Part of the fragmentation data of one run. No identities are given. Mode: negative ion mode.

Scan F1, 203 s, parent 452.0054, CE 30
[217.4567] 32, [217.9654] 43, [234.9687] 65, [363.0180] 100

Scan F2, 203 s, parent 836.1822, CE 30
[327.0329] 39, [371.0228] 100, [563.0888] 40, [836.1863] 21

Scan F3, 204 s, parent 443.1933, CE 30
[201.0160] 79, [443.1909] 100

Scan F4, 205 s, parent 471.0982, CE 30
[471.0949] 100

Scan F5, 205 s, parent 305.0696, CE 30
[225.1120] 100

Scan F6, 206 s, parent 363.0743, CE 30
[363.0786] 100

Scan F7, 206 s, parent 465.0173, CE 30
[191.0558] 100, [192.9968] 46, [385.0600] 5

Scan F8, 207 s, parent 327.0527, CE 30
[118.9416] 96, [267.0313] 100

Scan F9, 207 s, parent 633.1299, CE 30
[225.1147] 5, [305.0701] 100, [327.0488] 8

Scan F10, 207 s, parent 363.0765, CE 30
[241.0003] 28, [363.0745] 100

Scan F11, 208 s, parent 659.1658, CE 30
[225.1136] 5, [305.0696] 100, [305.5286] 3, [411.1980] 3

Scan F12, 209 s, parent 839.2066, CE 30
[149.1315] 4, [305.0701] 100

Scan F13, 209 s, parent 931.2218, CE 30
[305.0709] 100

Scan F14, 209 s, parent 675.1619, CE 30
[305.0698] 100

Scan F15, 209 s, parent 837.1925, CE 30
[305.0704] 100, [305.7182] 3, [371.0205] 5

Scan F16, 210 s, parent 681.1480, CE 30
[327.0519] 100

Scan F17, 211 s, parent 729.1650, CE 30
[375.0704] 100

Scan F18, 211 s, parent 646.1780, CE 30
[191.0553] 29, [202.0897] 15, [230.0838] 16, [246.0761] 88, [274.0718] 100, [292.0837] 94

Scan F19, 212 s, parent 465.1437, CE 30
[191.0560] 45, [192.9965] 21, [391.8453] 2, [465.1450] 100

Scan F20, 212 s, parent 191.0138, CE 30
[109.0298] 100

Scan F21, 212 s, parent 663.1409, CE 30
[225.1131] 5, [305.0699] 100

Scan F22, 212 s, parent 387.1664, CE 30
[163.1128] 100

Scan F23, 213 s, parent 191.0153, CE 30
[109.0280] 100

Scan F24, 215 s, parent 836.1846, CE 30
[207.0534] 30, [327.0321] 30, [371.0223] 100, [563.0858] 49, [636.1086] 22, [836.1786] 31, [836.1946] 29

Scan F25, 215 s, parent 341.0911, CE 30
[135.0449] 46, [341.0917] 100

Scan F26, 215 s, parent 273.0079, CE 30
[133.0286] 45, [134.0365] 77, [161.0241] 100, [193.0516] 70, [273.0050] 16

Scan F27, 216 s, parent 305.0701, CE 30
[135.0821] 11, [147.0816] 39, [163.1126] 13, [225.1132] 100

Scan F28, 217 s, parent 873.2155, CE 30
[341.0911] 100, [531.1112] 7

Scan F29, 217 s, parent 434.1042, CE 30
[135.0442] 28, [179.0346] 23, [191.0552] 100

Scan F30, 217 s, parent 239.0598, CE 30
[113.0968] 100

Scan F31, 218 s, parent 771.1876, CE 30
[239.0592] 100, [339.0480] 11, [531.1143] 20, [609.1445] 9

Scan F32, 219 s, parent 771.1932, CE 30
[239.0585] 100, [300.0305] 10, [301.0332] 12, [339.0523] 20, [531.1102] 14, [771.1982] 84

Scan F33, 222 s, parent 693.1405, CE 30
[178.9990] 7, [179.0364] 10, [191.0550] 16, [229.0114] 16, [269.0819] 13, [295.0630] 20, [300.0290] 16, [301.0371] 12, [323.0157] 14, [339.0510] 84, [351.0751] 9, [353.0853] 5, [625.1418] 100

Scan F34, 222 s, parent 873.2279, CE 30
[161.0806] 5, [341.0905] 60, [555.0049] 6, [625.1414] 100

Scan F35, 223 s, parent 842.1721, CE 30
[192.9986] 12, [294.0727] 18, [328.0642] 13, [407.0450] 43, [462.0931] 15, [488.0777] 55, [569.0742] 75, [680.1394] 81, [680.7519] 6, [842.1740] 100

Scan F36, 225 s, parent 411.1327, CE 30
[177.0439] 5, [256.9959] 16, [411.1339] 100

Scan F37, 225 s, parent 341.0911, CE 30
[135.0452] 34, [150.9726] 66, [341.0912] 100

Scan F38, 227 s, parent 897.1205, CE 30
[301.0352] 91, [380.9926] 100, [515.1216] 12, [516.1259] 3

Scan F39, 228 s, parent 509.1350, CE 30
[216.7512] 20, [259.0138] 77, [267.1232] 100, [347.0822] 97, [509.1357] 92

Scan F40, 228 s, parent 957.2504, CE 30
[353.0861] 4, [439.1086] 3, [440.1122] 3, [441.0190] 2, [441.1229] 100, [515.1215] 11, [516.1278] 4

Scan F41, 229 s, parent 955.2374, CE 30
[353.0898] 4, [439.1075] 100, [515.1217] 10, [516.1207] 3

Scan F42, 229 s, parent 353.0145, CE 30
[127.0395] 3, [134.0363] 7, [135.0450] 87, [161.0235] 4, [173.0459] 3, [179.0347] 33, [191.0560] 100

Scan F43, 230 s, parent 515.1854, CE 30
[135.0448] 19, [161.0241] 5, [173.0454] 10, [179.0347] 66, [191.0560] 100, [353.0882] 16

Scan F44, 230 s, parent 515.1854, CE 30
[135.0447] 19, [161.0242] 4, [173.0453] 10, [179.0347] 64, [191.0560] 100, [353.0882] 17

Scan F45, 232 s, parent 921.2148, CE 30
[353.0878] 2, [405.0865] 100, [515.1202] 6, [516.1203] 2

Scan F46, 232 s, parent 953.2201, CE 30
[353.0919] 4, [437.0918] 100, [515.1212] 10, [516.1187] 3

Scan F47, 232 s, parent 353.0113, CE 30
[134.0370] 9, [135.0447] 85, [155.0364] 3, [161.0241] 5, [173.0448] 13, [179.0347] 42, [191.0563] 100

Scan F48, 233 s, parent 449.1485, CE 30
[135.0449] 3, [150.9688] 2, [161.0239] 2, [177.0394] 3, [191.0565] 5, [198.9919] 4, [241.0022] 6, [375.2405] 1, [449.1496] 100

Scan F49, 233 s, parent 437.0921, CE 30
[121.0291] 6, [122.0365] 8, [136.0151] 18, [137.0601] 19, [137.1315] 6, [151.0397] 18, [209.0808] 9, [221.0854] 12, [297.0768] 4, [312.1058] 6, [313.1484] 11, [342.1100] 25, [357.1354] 100, [405.0832] 8, [437.0886] 37

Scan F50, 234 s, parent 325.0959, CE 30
[165.1281] 71, [183.1389] 73, [201.1503] 51, [209.1192] 100, [245.1361] 47

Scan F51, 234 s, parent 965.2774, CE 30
[353.0867] 3, [449.1495] 100, [515.1204] 6

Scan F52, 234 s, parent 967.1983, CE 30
[437.0925] 2, [449.1501] 8, [450.1529] 5, [451.0717] 100, [451.1613] 22, [451.7303] 2, [515.1201] 9, [516.1238] 2

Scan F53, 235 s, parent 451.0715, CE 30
[241.0031] 52, [257.0010] 44, [309.0749] 22, [326.0794] 57, [451.0737] 100

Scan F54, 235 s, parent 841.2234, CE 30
[323.0817] 3, [324.0828] 2, [325.0968] 100, [515.1232] 3

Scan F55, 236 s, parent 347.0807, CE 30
[135.0450] 100

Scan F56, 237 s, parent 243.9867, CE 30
[149.0065] 33, [165.0188] 29, [213.0548] 15, [214.0269] 30, [226.0260] 57, [227.0334] 56, [241.0159] 22, [242.0228] 100

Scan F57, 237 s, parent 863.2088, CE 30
[335.0208] 3, [347.0807] 100, [515.1198] 2, [701.1422] 2

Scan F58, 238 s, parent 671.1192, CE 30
[135.0447] 7, [173.0448] 14, [179.0346] 33, [191.0560] 70, [192.0160] 5, [209.1160] 7, [216.0132] 20, [247.0552] 74, [259.9999] 19, [273.0343] 69, [291.0432] 17, [317.0303] 22, [335.0346] 47, [353.0885] 67, [509.0879] 100, [671.1193] 7

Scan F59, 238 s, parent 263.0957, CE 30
[131.0526] 12, [133.0688] 100

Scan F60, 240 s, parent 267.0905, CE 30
[187.1330] 100

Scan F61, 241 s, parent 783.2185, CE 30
[267.0277] 3, [267.0909] 100

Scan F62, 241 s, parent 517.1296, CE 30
[133.0291] 10, [134.0358] 5, [135.0445] 13, [161.0242] 100, [173.0453] 22, [174.0500] 11, [175.0504] 11, [179.0341] 41, [180.0377] 12, [181.0401] 12, [191.0561] 31, [192.0600] 10, [193.0606] 17, [354.0923] 8, [355.0924] 10, [431.1385] 4, [473.1478] 16

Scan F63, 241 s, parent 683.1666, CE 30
[173.0449] 24, [179.0339] 24, [191.0570] 12, [353.1703] 12, [354.0925] 10, [384.9103] 5, [441.1778] 100, [683.1663] 49

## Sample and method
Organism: Ipomoea batatas
Acquired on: Shimadzu LCMS-9030
Preparation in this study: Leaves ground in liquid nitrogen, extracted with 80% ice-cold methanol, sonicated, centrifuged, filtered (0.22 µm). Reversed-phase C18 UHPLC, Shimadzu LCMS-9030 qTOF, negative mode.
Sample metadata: strain: Atacama; method: reversed-phase C18, negative mode, Shimadzu LCMS-9030 qTOF; extract: 80% methanol; material: leaves
Title: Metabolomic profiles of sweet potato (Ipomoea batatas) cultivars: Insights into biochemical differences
